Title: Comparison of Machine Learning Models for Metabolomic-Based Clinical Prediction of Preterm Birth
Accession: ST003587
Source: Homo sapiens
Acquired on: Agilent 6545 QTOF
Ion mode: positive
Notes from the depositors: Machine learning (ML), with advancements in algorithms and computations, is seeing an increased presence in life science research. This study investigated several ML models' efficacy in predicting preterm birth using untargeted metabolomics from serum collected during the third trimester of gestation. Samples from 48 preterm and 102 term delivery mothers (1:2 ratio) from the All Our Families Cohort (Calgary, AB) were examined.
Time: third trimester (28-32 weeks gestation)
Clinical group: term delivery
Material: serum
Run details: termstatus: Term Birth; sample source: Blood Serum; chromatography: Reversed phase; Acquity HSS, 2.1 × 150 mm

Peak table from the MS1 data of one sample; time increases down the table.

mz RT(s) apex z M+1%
150.044 214 7.5e2 - -
305.096 214 6.2e2 - -
319.161 214 6.0e2 - -
289.125 214 5.7e2 - -
404.214 214 5.1e2 - -
97.991 214 4.6e2 - -
275.136 214 3.7e2 - -
215.023 214 3.6e2 - -
88.509 214 3.5e2 - -
327.078 214 3.3e2 - -
299.079 214 2.8e2 - -
131.036 215 7.8e2 - -
187.096 215 7.5e2 - -
226.015 215 5.9e2 - -
261.065 215 4.9e2 - -
542.293 215 3.6e2 - -
95.050 215 3.6e2 - -
103.590 215 4.6e2 - -
291.139 215 4.1e2 - -
122.096 215 3.9e2 - -
305.148 215 2.9e2 - -
209.128 215 8.7e2 - -
432.209 215 4.9e2 - -
128.106 215 4.2e2 - -
345.151 216 1.3e3 - -
126.091 216 1.1e3 - -
245.099 216 7.7e2 - -
184.169 216 7.1e2 - -
200.128 216 3.0e2 - -
221.078 216 8.4e2 - -
168.100 216 4.6e2 - -
943.989 216 3.2e2 - -
158.118 216 8.0e2 - -
132.102 217 7.7e2 - -
199.058 217 7.6e2 - -
410.227 217 4.1e2 - -
223.093 217 3.3e2 - -
211.057 217 3.0e2 - -
239.088 217 1.3e3 - -
154.084 217 1.3e3 - -
180.100 217 4.3e2 - -
259.151 218 3.9e2 - -
192.941 218 2.8e2 - -
131.002 218 4.1e2 - -
478.250 218 3.9e2 - -
189.123 219 4.8e2 - -
144.081 219 4.1e2 - -
215.089 219 1.2e3 - -
130.007 219 4.0e2 - -
97.036 220 1.0e3 - -
66.004 220 4.0e2 - -
171.099 220 7.8e2 - -
249.157 220 7.1e2 - -
413.215 220 3.8e2 - -
198.044 220 7.3e2 - -
234.110 221 6.1e2 - -
117.549 221 5.9e2 - -
207.063 221 4.0e2 - -
112.027 221 2.6e2 - -
272.185 221 5.1e2 - -
253.104 221 3.3e2 - -
158.094 221 2.9e2 - -
303.140 222 1.1e3 - -
255.169 222 1.1e3 - -
172.096 222 4.7e2 - -
344.157 222 7.1e2 - -
288.163 222 2.9e2 - -
161.064 223 7.0e2 - -
283.174 223 6.9e2 - -
300.201 223 6.0e2 - -
367.126 223 3.1e2 - -
245.045 223 1.1e3 - -
217.100 223 3.3e2 - -
225.043 224 1.4e3 - -
122.045 224 1.3e3 - -
110.536 224 6.4e2 - -
130.030 224 4.8e2 - -
573.312 224 4.7e2 - -
272.118 224 2.8e2 - -
200.164 224 1.5e3 - -
131.049 224 1.3e3 - -
102.091 224 1.1e3 - -
81.018 224 8.5e2 - -
595.294 224 5.8e2 - -
133.538 224 4.9e2 - -
243.054 224 3.3e2 - -
335.156 224 2.8e2 - -
102.032 225 5.3e2 - -
169.085 225 5.2e2 - -
249.070 225 4.8e2 - -
187.096 225 3.6e2 - -
365.177 225 3.6e2 - -
434.224 225 3.1e2 - -
226.112 225 3.0e2 - -
88.509 225 3.0e2 - -
159.112 226 7.2e2 - -
330.178 226 5.4e2 - -
249.156 226 4.7e2 - -
269.098 226 2.6e2 - -
140.107 226 6.6e2 - -
207.063 226 3.0e2 - -
233.126 227 1.5e3 - -
168.054 227 3.1e2 - -
190.084 227 1.1e3 - -
185.078 227 7.6e2 - -
237.109 227 5.0e2 - -
388.183 227 3.5e2 - -
283.114 228 3.5e2 - -
64.016 228 3.0e2 - -
88.952 228 2.7e2 - -
171.113 228 7.7e2 - -
430.230 228 7.1e2 - -
205.083 228 6.3e2 - -
193.084 228 5.3e2 - -
144.102 228 4.9e2 - -
943.988 229 3.3e2 - -
221.078 229 1.2e3 - -
158.154 229 5.3e2 - -
315.146 229 4.8e2 - -
125.107 229 4.2e2 - -
267.119 229 3.1e2 - -
178.084 229 1.5e3 - -
229.104 229 1.4e3 - -
295.128 229 3.3e2 - -
197.078 230 1.1e3 - -
174.058 230 4.6e2 - -
589.317 230 2.7e2 - -
240.121 230 2.7e2 - -
182.034 230 7.1e2 - -
243.083 230 3.1e2 - -
146.060 230 2.5e2 - -
243.120 230 1.3e3 - -
241.104 230 9.0e2 - -
169.133 230 4.2e2 - -
545.293 230 4.1e2 - -
160.052 230 3.9e2 - -
246.169 231 9.0e2 - -
333.114 231 7.0e2 - -
528.285 231 4.9e2 - -
225.073 231 9.8e2 - -
483.255 231 3.9e2 - -
192.941 231 3.2e2 - -
220.935 231 2.6e2 - -
294.132 232 3.2e2 - -
335.165 232 3.1e2 - -
215.089 232 7.9e2 - -
195.099 233 1.0e3 - -
299.145 233 4.3e2 - -
242.175 234 1.2e3 - -
193.047 234 1.1e3 - -
224.163 234 5.4e2 - -
138.091 234 5.3e2 - -
250.084 234 5.0e2 - -
505.300 234 4.2e2 - -
233.126 234 8.2e2 - -
171.065 234 3.7e2 - -
104.536 234 3.6e2 - -
208.094 235 1.0e3 - -
330.178 235 4.8e2 - -
192.941 235 2.8e2 - -
131.001 235 2.7e2 - -
171.112 235 1.1e3 - -
144.102 235 6.3e2 - -
199.058 235 3.5e2 - -
179.127 235 3.0e2 - -
253.105 235 2.9e2 - -
88.952 235 2.8e2 - -
122.097 236 1.0e3 - -
374.204 236 7.7e2 - -
147.040 236 7.5e2 - -
338.192 236 4.2e2 - -
478.251 236 2.8e2 - -
194.117 236 6.6e2 - -
91.007 236 4.8e2 - -
213.073 236 4.2e2 - -
125.060 236 1.5e3 - -
125.107 236 3.5e2 - -
265.154 237 1.0e3 - -
289.125 237 9.3e2 - -
327.200 237 5.6e2 - -
225.159 237 4.8e2 - -
521.293 237 3.2e2 - -
256.116 237 2.7e2 - -
344.227 237 9.8e2 - -
176.068 237 7.6e2 - -
404.214 237 5.9e2 - -
182.115 237 4.9e2 - -
125.541 237 4.2e2 - -
202.047 238 1.4e3 - -
263.073 238 5.5e2 - -
131.002 238 3.8e2 - -
124.076 238 3.4e2 - -
170.081 238 4.7e2 - -
88.509 238 3.6e2 - -
291.167 238 1.2e3 - -
183.100 238 5.0e2 - -
545.292 238 2.7e2 - -
144.081 239 8.7e2 - -
183.063 239 4.8e2 - -
515.282 239 4.7e2 - -
